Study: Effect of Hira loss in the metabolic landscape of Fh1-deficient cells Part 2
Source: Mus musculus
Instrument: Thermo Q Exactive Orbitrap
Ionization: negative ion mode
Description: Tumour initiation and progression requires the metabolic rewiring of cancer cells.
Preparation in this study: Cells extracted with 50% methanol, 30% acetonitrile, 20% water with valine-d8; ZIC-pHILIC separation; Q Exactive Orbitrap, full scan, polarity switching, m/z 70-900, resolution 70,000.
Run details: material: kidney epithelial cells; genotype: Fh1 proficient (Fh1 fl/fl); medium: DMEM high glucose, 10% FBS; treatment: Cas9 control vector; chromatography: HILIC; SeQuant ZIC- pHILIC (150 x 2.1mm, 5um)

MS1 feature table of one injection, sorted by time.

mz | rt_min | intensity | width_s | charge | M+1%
336.095 | 10.25 | 3.5e5 | 11 | - | -
241.012 | 10.25 | 3.1e5 | 10 | - | -
71.014 | 10.25 | 1.3e5 | 4 | - | -
181.038 | 10.25 | 8.8e4 | 15 | - | -
155.071 | 10.25 | 8.3e4 | 7 | - | -
196.029 | 10.25 | 8.2e4 | 7 | - | -
109.029 | 10.25 | 7.7e4 | 14 | - | -
402.165 | 10.27 | 5.0e5 | 10 | - | -
127.040 | 10.27 | 1.4e5 | 37 | - | -
246.057 | 10.27 | 1.3e5 | 10 | - | -
169.066 | 10.27 | 1.2e5 | 4 | - | -
194.046 | 10.27 | 1.0e5 | 10 | - | -
403.195 | 10.27 | 9.9e4 | 7 | - | -
203.021 | 10.27 | 9.8e4 | 19 | - | -
72.993 | 10.27 | 9.6e4 | 14 | - | -
460.172 | 10.27 | 9.0e4 | 11 | - | -
89.025 | 10.29 | 9.1e5 | 9 | - | -
115.921 | 10.29 | 2.8e5 | 21 | - | -
475.148 | 10.29 | 2.4e5 | 19 | - | -
239.060 | 10.29 | 1.8e5 | 70 | - | -
239.077 | 10.29 | 1.6e5 | 10 | - | -
182.987 | 10.29 | 1.2e5 | 12 | - | -
403.556 | 10.31 | 6.0e5 | 12 | 2 | 37
385.147 | 10.31 | 5.7e5 | 15 | 1 | 11
329.087 | 10.31 | 3.2e5 | 17 | - | -
272.089 | 10.31 | 1.5e5 | 12 | - | -
254.698 | 10.31 | 1.2e5 | 14 | - | -
231.099 | 10.33 | 8.3e5 | 14 | - | -
109.041 | 10.33 | 5.7e5 | 12 | - | -
459.170 | 10.33 | 3.4e5 | 17 | - | -
607.228 | 10.33 | 2.6e5 | 15 | 1 | 16
110.025 | 10.33 | 2.1e5 | 70 | - | -
197.055 | 10.33 | 1.9e5 | 20 | - | -
200.997 | 10.33 | 1.6e5 | 9 | - | -
808.120 | 10.35 | 6.2e5 | 14 | 1 | 28
249.171 | 10.35 | 2.7e5 | 583 | - | -
82.030 | 10.35 | 1.8e5 | 14 | - | -
173.082 | 10.35 | 1.3e5 | 6 | - | -
509.100 | 10.35 | 1.3e5 | 7 | - | -
201.019 | 10.35 | 1.3e5 | 10 | - | -
229.044 | 10.35 | 1.1e5 | 16 | - | -
98.025 | 10.37 | 9.2e5 | 22 | - | -
89.025 | 10.37 | 8.5e5 | 5 | - | -
243.039 | 10.37 | 7.7e5 | 17 | - | -
145.046 | 10.37 | 6.8e5 | 6 | - | -
145.044 | 10.37 | 6.5e5 | 14 | - | -
145.076 | 10.37 | 6.0e5 | 10 | - | -
188.068 | 10.37 | 4.7e5 | 12 | - | -
145.015 | 10.37 | 4.7e5 | 7 | - | -
145.111 | 10.37 | 2.9e5 | 14 | - | -
97.041 | 10.37 | 2.4e5 | 17 | - | -
244.987 | 10.37 | 1.4e5 | 15 | - | -
145.043 | 10.39 | 9.5e5 | 12 | - | -
85.030 | 10.39 | 5.1e5 | 31 | - | -
307.115 | 10.39 | 3.2e5 | 11 | - | -
145.051 | 10.39 | 3.1e5 | 14 | - | -
243.028 | 10.39 | 2.0e5 | 11 | - | -
145.204 | 10.39 | 1.4e5 | 11 | - | -
155.071 | 10.39 | 1.2e5 | 35 | - | -
153.092 | 10.39 | 1.1e5 | 16 | - | -
481.164 | 10.41 | 9.5e5 | 20 | 1 | 22
145.081 | 10.41 | 6.4e5 | 10 | - | -
567.238 | 10.41 | 2.2e5 | 26 | - | -
649.217 | 10.41 | 1.9e5 | 10 | - | -
627.221 | 10.41 | 1.2e5 | 11 | - | -
223.134 | 10.41 | 1.2e5 | 14 | - | -
208.057 | 10.41 | 1.1e5 | 15 | - | -
375.188 | 10.41 | 1.0e5 | 5 | - | -
127.042 | 10.41 | 8.9e4 | 6 | - | -
524.201 | 10.43 | 7.8e5 | 22 | 1 | 23
73.030 | 10.43 | 6.3e5 | 5 | - | -
114.020 | 10.43 | 5.7e5 | 14 | - | -
308.058 | 10.43 | 4.0e5 | 38 | - | -
248.033 | 10.43 | 3.3e5 | 11 | - | -
692.253 | 10.43 | 2.4e5 | 24 | 1 | 32
299.025 | 10.43 | 1.7e5 | 11 | - | -
358.146 | 10.43 | 1.5e5 | 21 | - | -
92.026 | 10.43 | 1.4e5 | 11 | - | -
305.065 | 10.43 | 1.0e5 | 8 | - | -
497.138 | 10.43 | 8.4e4 | 19 | - | -
643.199 | 10.43 | 7.6e4 | 12 | - | -
113.036 | 10.45 | 7.8e5 | 13 | - | -
265.021 | 10.45 | 6.1e5 | 28 | 1 | 5
277.115 | 10.45 | 3.6e5 | 10 | - | -
219.186 | 10.45 | 1.1e5 | 31 | - | -
365.136 | 10.45 | 1.1e5 | 10 | - | -
230.022 | 10.45 | 8.9e4 | 14 | - | -
143.046 | 10.45 | 8.9e4 | 9 | - | -
267.072 | 10.45 | 7.7e4 | 10 | - | -
299.098 | 10.47 | 5.3e5 | 11 | 1 | 9
433.072 | 10.47 | 2.4e5 | 14 | - | -
95.025 | 10.47 | 1.6e5 | 14 | - | -
311.100 | 10.47 | 1.6e5 | 9 | - | -
188.104 | 10.47 | 1.6e5 | 8 | - | -
385.117 | 10.47 | 1.3e5 | 13 | - | -
735.290 | 10.47 | 1.1e5 | 13 | - | -
159.030 | 10.47 | 8.2e4 | 28 | - | -
194.082 | 10.47 | 8.1e4 | 28 | - | -
193.035 | 10.50 | 2.7e5 | 18 | - | -
342.135 | 10.50 | 1.6e5 | 11 | - | -
510.185 | 10.50 | 1.4e5 | 8 | - | -
467.149 | 10.50 | 1.2e5 | 9 | - | -
476.109 | 10.52 | 1.8e5 | 18 | - | -
169.123 | 10.52 | 9.3e4 | 29 | - | -
644.161 | 10.52 | 8.6e4 | 10 | - | -
335.095 | 10.54 | 2.4e5 | 11 | - | -
487.178 | 10.54 | 2.1e5 | 20 | - | -
99.045 | 10.54 | 1.9e5 | 113 | - | -
322.114 | 10.54 | 1.6e5 | 15 | - | -
99.020 | 10.54 | 7.6e4 | 20 | - | -
319.027 | 10.56 | 4.6e5 | 16 | - | -
230.039 | 10.56 | 9.8e4 | 13 | - | -
266.088 | 10.58 | 9.3e4 | 13 | - | -
149.044 | 10.60 | 7.6e4 | 26 | - | -
249.055 | 10.62 | 6.2e5 | 16 | 1 | 10
334.106 | 10.62 | 2.6e5 | 13 | - | -
207.036 | 10.62 | 1.6e5 | 10 | - | -
219.167 | 10.62 | 8.7e4 | 29 | - | -
206.047 | 10.64 | 1.5e5 | 10 | - | -
250.037 | 10.64 | 9.7e4 | 9 | - | -
96.978 | 10.64 | 7.4e4 | 24 | - | -
172.958 | 10.66 | 1.3e5 | 10 | - | -
95.980 | 10.66 | 1.1e5 | 19 | - | -
174.077 | 10.66 | 1.0e5 | 23 | - | -
170.102 | 10.66 | 8.8e4 | 21 | - | -
377.143 | 10.66 | 8.8e4 | 9 | - | -
142.917 | 10.66 | 8.6e4 | 10 | - | -
381.204 | 10.66 | 8.3e4 | 19 | - | -
134.895 | 10.66 | 7.6e4 | 11 | - | -
135.971 | 10.66 | 7.5e4 | 20 | - | -
116.929 | 10.68 | 3.6e5 | 23 | - | -
686.101 | 10.68 | 3.5e5 | 8 | 1 | 23
91.040 | 10.68 | 2.7e5 | 15 | - | -
100.986 | 10.68 | 2.2e5 | 31 | - | -
331.556 | 10.68 | 2.1e5 | 10 | 2 | 41
135.030 | 10.68 | 1.5e5 | 24 | - | -
140.919 | 10.68 | 8.4e4 | 10 | - | -
187.098 | 10.68 | 8.3e4 | 23 | - | -
185.045 | 10.68 | 7.2e4 | 16 | - | -
321.131 | 10.71 | 5.5e5 | 9 | 1 | 13
278.001 | 10.71 | 3.9e5 | 8 | - | -
241.145 | 10.71 | 3.4e5 | 11 | - | -
194.906 | 10.71 | 2.8e5 | 15 | - | -
159.066 | 10.71 | 2.2e5 | 29 | - | -
80.917 | 10.71 | 2.2e5 | 13 | - | -
244.119 | 10.71 | 2.0e5 | 20 | - | -
293.080 | 10.71 | 2.0e5 | 6 | - | -
113.061 | 10.71 | 1.8e5 | 36 | - | -
217.049 | 10.71 | 1.6e5 | 9 | - | -
259.057 | 10.71 | 1.5e5 | 9 | - | -
175.061 | 10.71 | 1.5e5 | 18 | - | -
302.056 | 10.71 | 1.4e5 | 6 | - | -
103.015 | 10.71 | 1.1e5 | 33 | - | -
76.970 | 10.71 | 1.0e5 | 41 | - | -
244.067 | 10.71 | 9.0e4 | 11 | - | -
299.025 | 10.71 | 8.3e4 | 10 | - | -
180.067 | 10.71 | 8.1e4 | 23 | - | -
262.145 | 10.71 | 8.1e4 | 21 | - | -
315.060 | 10.71 | 7.6e4 | 9 | - | -
274.141 | 10.71 | 7.3e4 | 5 | - | -
286.115 | 10.73 | 8.1e5 | 9 | 1 | 10
309.110 | 10.73 | 7.2e5 | 9 | 1 | 15
285.135 | 10.73 | 6.4e5 | 21 | 1 | 20
293.176 | 10.73 | 5.9e5 | 21 | 1 | 22
188.093 | 10.73 | 4.6e5 | 10 | - | -
157.051 | 10.73 | 4.5e5 | 25 | - | -
284.099 | 10.73 | 4.1e5 | 9 | - | -
164.035 | 10.73 | 3.7e5 | 13 | - | -
404.189 | 10.73 | 3.1e5 | 11 | 1 | 32
139.007 | 10.73 | 3.1e5 | 11 | - | -
156.067 | 10.73 | 2.9e5 | 23 | - | -
215.056 | 10.73 | 2.2e5 | 14 | - | -
78.919 | 10.73 | 1.9e5 | 12 | - | -
331.072 | 10.73 | 1.9e5 | 10 | - | -
294.101 | 10.73 | 1.6e5 | 8 | - | -
170.082 | 10.73 | 1.5e5 | 23 | - | -
227.093 | 10.73 | 1.5e5 | 13 | - | -
223.994 | 10.73 | 1.4e5 | 6 | - | -
120.046 | 10.73 | 1.3e5 | 30 | - | -
154.037 | 10.73 | 1.3e5 | 20 | - | -
277.050 | 10.73 | 1.3e5 | 9 | - | -
307.034 | 10.73 | 1.0e5 | 10 | - | -
144.028 | 10.73 | 1.0e5 | 9 | - | -
386.182 | 10.73 | 9.7e4 | 23 | - | -
166.018 | 10.73 | 8.7e4 | 5 | - | -
211.001 | 10.73 | 8.6e4 | 10 | - | -
396.167 | 10.73 | 8.4e4 | 8 | - | -
434.135 | 10.73 | 8.3e4 | 9 | - | -
245.103 | 10.73 | 8.2e4 | 10 | - | -
137.001 | 10.73 | 7.8e4 | 17 | - | -
72.009 | 10.75 | 5.5e5 | 8 | - | -
231.060 | 10.75 | 5.2e5 | 6 | - | -
238.109 | 10.75 | 4.4e5 | 23 | 1 | 11
315.123 | 10.75 | 4.2e5 | 6 | - | -
115.921 | 10.75 | 3.0e5 | 10 | - | -
329.124 | 10.75 | 2.6e5 | 31 | - | -
173.045 | 10.75 | 2.6e5 | 14 | - | -
333.060 | 10.75 | 2.4e5 | 8 | - | -
189.077 | 10.75 | 2.3e5 | 24 | - | -
242.104 | 10.75 | 2.3e5 | 12 | - | -
421.158 | 10.75 | 2.2e5 | 9 | - | -
446.152 | 10.75 | 2.1e5 | 8 | - | -
216.088 | 10.75 | 2.0e5 | 14 | - | -
873.192 | 10.75 | 1.9e5 | 8 | - | -
201.077 | 10.75 | 1.9e5 | 23 | - | -
187.061 | 10.75 | 1.9e5 | 26 | - | -
215.093 | 10.75 | 1.8e5 | 19 | - | -
199.072 | 10.75 | 1.6e5 | 9 | - | -
226.109 | 10.75 | 1.6e5 | 11 | - | -
310.130 | 10.75 | 1.6e5 | 15 | - | -
265.148 | 10.75 | 1.5e5 | 10 | - | -
189.040 | 10.75 | 1.4e5 | 9 | - | -
539.146 | 10.75 | 1.3e5 | 8 | - | -
111.009 | 10.75 | 1.3e5 | 15 | - | -
789.128 | 10.75 | 1.3e5 | 5 | - | -
211.061 | 10.75 | 1.2e5 | 14 | - | -
202.012 | 10.75 | 1.2e5 | 8 | - | -
303.145 | 10.75 | 1.1e5 | 10 | - | -
229.072 | 10.75 | 1.1e5 | 8 | - | -
326.125 | 10.75 | 1.1e5 | 15 | - | -
342.168 | 10.75 | 1.1e5 | 8 | - | -
359.122 | 10.75 | 1.0e5 | 8 | - | -
96.960 | 10.75 | 1.0e5 | 28 | - | -
444.199 | 10.75 | 1.0e5 | 16 | - | -
455.084 | 10.75 | 9.7e4 | 5 | - | -
307.167 | 10.75 | 9.6e4 | 15 | - | -
404.105 | 10.75 | 9.0e4 | 11 | - | -
103.004 | 10.75 | 8.2e4 | 18 | - | -
131.071 | 10.75 | 7.7e4 | 25 | - | -
200.023 | 10.75 | 7.5e4 | 5 | - | -
217.064 | 10.77 | 4.8e5 | 7 | - | -
209.078 | 10.77 | 2.9e5 | 6 | - | -
299.100 | 10.77 | 2.6e5 | 7 | - | -
324.094 | 10.77 | 2.1e5 | 9 | - | -
105.032 | 10.77 | 1.9e5 | 7 | - | -
306.137 | 10.77 | 1.4e5 | 9 | - | -
216.067 | 10.77 | 1.3e5 | 7 | - | -
243.088 | 10.77 | 1.2e5 | 16 | - | -
221.150 | 10.77 | 1.1e5 | 26 | - | -
224.093 | 10.77 | 1.0e5 | 19 | - | -
95.976 | 10.77 | 9.2e4 | 12 | - | -
808.173 | 10.77 | 9.1e4 | 8 | - | -
132.030 | 10.77 | 9.0e4 | 10 | - | -
426.036 | 10.77 | 8.0e4 | 11 | - | -
653.141 | 10.79 | 4.1e5 | 9 | 1 | 32
767.146 | 10.79 | 3.4e5 | 7 | 1 | 30
306.101 | 10.79 | 3.3e5 | 19 | - | -
305.929 | 10.79 | 1.7e5 | 11 | - | -
306.225 | 10.79 | 1.6e5 | 11 | - | -
760.079 | 10.79 | 1.4e5 | 10 | - | -
431.092 | 10.79 | 1.3e5 | 10 | - | -
684.085 | 10.79 | 1.2e5 | 10 | - | -
254.079 | 10.79 | 1.1e5 | 11 | - | -
90.971 | 10.79 | 1.1e5 | 23 | - | -
305.045 | 10.81 | 5.7e5 | 15 | - | -
404.054 | 10.81 | 5.1e5 | 12 | - | -
304.061 | 10.81 | 4.2e5 | 14 | - | -
386.004 | 10.81 | 4.1e5 | 9 | 1 | 8
321.088 | 10.81 | 3.0e5 | 14 | - | -
406.002 | 10.81 | 2.7e5 | 9 | - | -
243.028 | 10.81 | 1.6e5 | 11 | - | -
548.097 | 10.81 | 1.5e5 | 5 | - | -
152.002 | 10.81 | 1.4e5 | 11 | - | -
241.012 | 10.81 | 1.4e5 | 6 | - | -
200.174 | 10.81 | 8.1e4 | 10 | - | -
657.125 | 10.81 | 7.9e4 | 17 | - | -
217.072 | 10.81 | 7.8e4 | 7 | - | -
203.056 | 10.81 | 7.7e4 | 28 | - | -
128.997 | 10.81 | 7.5e4 | 30 | - | -
272.089 | 10.83 | 9.5e5 | 16 | 1 | 12
245.078 | 10.83 | 7.3e5 | 9 | 1 | 6
76.521 | 10.83 | 4.2e5 | 12 | - | -
517.165 | 10.83 | 3.2e5 | 21 | - | -
288.067 | 10.83 | 2.7e5 | 10 | - | -
75.009 | 10.83 | 2.4e5 | 78 | - | -
73.570 | 10.83 | 1.2e5 | 9 | - | -
199.134 | 10.83 | 1.1e5 | 72 | - | -
170.046 | 10.83 | 1.1e5 | 5 | - | -
73.569 | 10.83 | 9.6e4 | 9 | - | -
133.014 | 10.83 | 7.9e4 | 20 | - | -
343.995 | 10.85 | 2.4e5 | 12 | - | -
824.249 | 10.85 | 2.2e5 | 10 | - | -
246.062 | 10.85 | 2.0e5 | 6 | - | -
143.046 | 10.85 | 1.2e5 | 6 | - | -
78.959 | 10.85 | 1.0e5 | 23 | - | -
129.541 | 10.85 | 1.0e5 | 9 | - | -
635.144 | 10.87 | 6.2e5 | 17 | 1 | 34
177.092 | 10.87 | 1.1e5 | 10 | - | -
877.159 | 10.89 | 1.5e5 | 9 | - | -
581.189 | 10.89 | 1.1e5 | 6 | - | -
338.067 | 10.89 | 9.9e4 | 17 | - | -
162.049 | 10.89 | 9.7e4 | 6 | - | -
809.157 | 10.91 | 8.2e5 | 10 | 1 | 43
225.099 | 10.91 | 2.1e5 | 9 | - | -
207.103 | 10.91 | 2.0e5 | 38 | - | -
306.132 | 10.91 | 2.0e5 | 5 | - | -
850.199 | 10.91 | 1.3e5 | 7 | - | -
146.037 | 10.93 | 9.2e5 | 10 | - | -
117.019 | 10.93 | 8.6e5 | 30 | - | -
146.030 | 10.93 | 8.0e5 | 7 | - | -
110.985 | 10.93 | 5.3e5 | 14 | - | -
295.094 | 10.93 | 3.8e5 | 14 | - | -
80.965 | 10.93 | 3.6e5 | 222 | - | -
121.041 | 10.93 | 3.0e5 | 47 | - | -
418.070 | 10.93 | 2.5e5 | 11 | - | -
257.078 | 10.93 | 2.1e5 | 9 | - | -
425.137 | 10.93 | 1.9e5 | 10 | - | -
188.963 | 10.93 | 1.4e5 | 7 | - | -
543.115 | 10.95 | 4.2e5 | 10 | - | -
74.991 | 10.95 | 2.0e5 | 94 | - | -
429.105 | 10.95 | 1.9e5 | 9 | - | -
211.134 | 10.95 | 1.6e5 | 12 | - | -
329.062 | 10.95 | 1.4e5 | 21 | - | -
101.063 | 10.95 | 8.1e4 | 11 | - | -
103.053 | 10.95 | 7.5e4 | 10 | - | -
168.028 | 10.97 | 8.9e5 | 14 | - | -
383.084 | 10.97 | 5.6e5 | 10 | - | -
361.102 | 10.97 | 4.7e5 | 9 | - | -
258.039 | 10.97 | 2.9e5 | 11 | - | -
317.057 | 10.97 | 1.2e5 | 7 | - | -
732.221 | 10.97 | 7.8e4 | 9 | - | -
129.020 | 10.99 | 5.2e5 | 11 | - | -
100.041 | 10.99 | 2.2e5 | 85 | - | -
127.040 | 10.99 | 1.7e5 | 9 | - | -
129.032 | 10.99 | 1.6e5 | 7 | - | -
497.094 | 10.99 | 1.5e5 | 11 | - | -
93.019 | 10.99 | 1.3e5 | 39 | - | -
108.022 | 10.99 | 7.9e4 | 11 | - | -
275.089 | 11.02 | 9.2e5 | 10 | - | -
328.059 | 11.02 | 8.7e5 | 21 | - | -
98.025 | 11.02 | 8.3e5 | 37 | 1 | 6
335.075 | 11.02 | 7.2e5 | 10 | - | -
145.998 | 11.02 | 5.8e5 | 7 | - | -
87.009 | 11.02 | 5.1e5 | 46 | - | -
475.113 | 11.02 | 4.4e5 | 14 | 1 | 17
244.023 | 11.02 | 3.8e5 | 11 | - | -
146.057 | 11.02 | 3.4e5 | 14 | - | -
337.063 | 11.02 | 2.2e5 | 9 | - | -
266.005 | 11.02 | 1.9e5 | 5 | - | -
96.009 | 11.04 | 4.7e5 | 250 | - | -
307.115 | 11.04 | 4.0e5 | 7 | - | -
260.023 | 11.04 | 3.3e5 | 7 | - | -
245.971 | 11.04 | 2.7e5 | 14 | - | -
248.078 | 11.04 | 1.9e5 | 7 | - | -
78.959 | 11.04 | 1.6e5 | 12 | - | -
183.971 | 11.04 | 1.5e5 | 9 | - | -
462.150 | 11.04 | 1.4e5 | 6 | - | -
518.167 | 11.04 | 1.2e5 | 15 | - | -
331.056 | 11.04 | 1.1e5 | 10 | - | -
246.017 | 11.04 | 1.1e5 | 12 | - | -
331.046 | 11.04 | 1.0e5 | 12 | - | -
141.056 | 11.04 | 9.4e4 | 14 | - | -
85.030 | 11.06 | 6.2e5 | 49 | - | -
267.072 | 11.06 | 4.1e5 | 9 | - | -
187.072 | 11.06 | 3.0e5 | 9 | - | -
554.177 | 11.06 | 2.3e5 | 5 | - | -
232.060 | 11.06 | 2.2e5 | 10 | - | -
321.088 | 11.06 | 2.0e5 | 7 | - | -
180.067 | 11.06 | 8.4e4 | 25 | - | -
175.025 | 11.08 | 2.6e5 | 10 | - | -
796.228 | 11.08 | 1.8e5 | 4 | - | -
185.057 | 11.08 | 1.6e5 | 10 | - | -
144.067 | 11.08 | 1.5e5 | 17 | - | -
191.129 | 11.08 | 9.8e4 | 45 | - | -
223.028 | 11.08 | 9.7e4 | 12 | - | -
269.076 | 11.08 | 9.0e4 | 5 | - | -
173.082 | 11.08 | 8.1e4 | 21 | - | -
111.045 | 11.08 | 8.0e4 | 22 | - | -
204.051 | 11.10 | 2.3e5 | 6 | - | -
109.041 | 11.10 | 1.8e5 | 6 | - | -
203.067 | 11.10 | 1.5e5 | 7 | - | -
95.962 | 11.10 | 1.4e5 | 6 | - | -
229.083 | 11.10 | 1.4e5 | 6 | - | -
137.001 | 11.10 | 1.1e5 | 6 | - | -
611.199 | 11.10 | 1.0e5 | 5 | - | -
397.115 | 11.10 | 9.4e4 | 7 | - | -
136.040 | 11.10 | 9.0e4 | 17 | - | -
185.093 | 11.10 | 8.9e4 | 7 | - | -
137.036 | 11.10 | 8.8e4 | 7 | - | -
200.174 | 11.10 | 8.5e4 | 11 | - | -
343.125 | 11.10 | 7.8e4 | 7 | - | -
489.143 | 11.12 | 5.9e5 | 16 | 1 | 19
430.160 | 11.12 | 4.9e5 | 9 | 1 | 14
243.062 | 11.12 | 2.1e5 | 7 | - | -
659.232 | 11.12 | 2.1e5 | 6 | - | -
842.299 | 11.12 | 1.4e5 | 4 | - | -
819.264 | 11.12 | 1.1e5 | 5 | - | -
174.088 | 11.14 | 5.7e5 | 10 | - | -
131.083 | 11.14 | 4.3e5 | 7 | - | -
74.025 | 11.14 | 4.1e5 | 26 | - | -
262.070 | 11.14 | 9.7e4 | 6 | - | -
613.227 | 11.14 | 9.2e4 | 6 | - | -
175.061 | 11.14 | 7.4e4 | 10 | - | -
138.020 | 11.16 | 8.9e5 | 62 | 1 | 8
695.245 | 11.16 | 3.8e5 | 7 | 1 | 25
260.089 | 11.16 | 1.7e5 | 10 | - | -
672.209 | 11.16 | 1.6e5 | 7 | - | -
878.311 | 11.16 | 1.4e5 | 7 | - | -
151.554 | 11.16 | 1.2e5 | 9 | - | -
512.179 | 11.16 | 1.2e5 | 6 | - | -
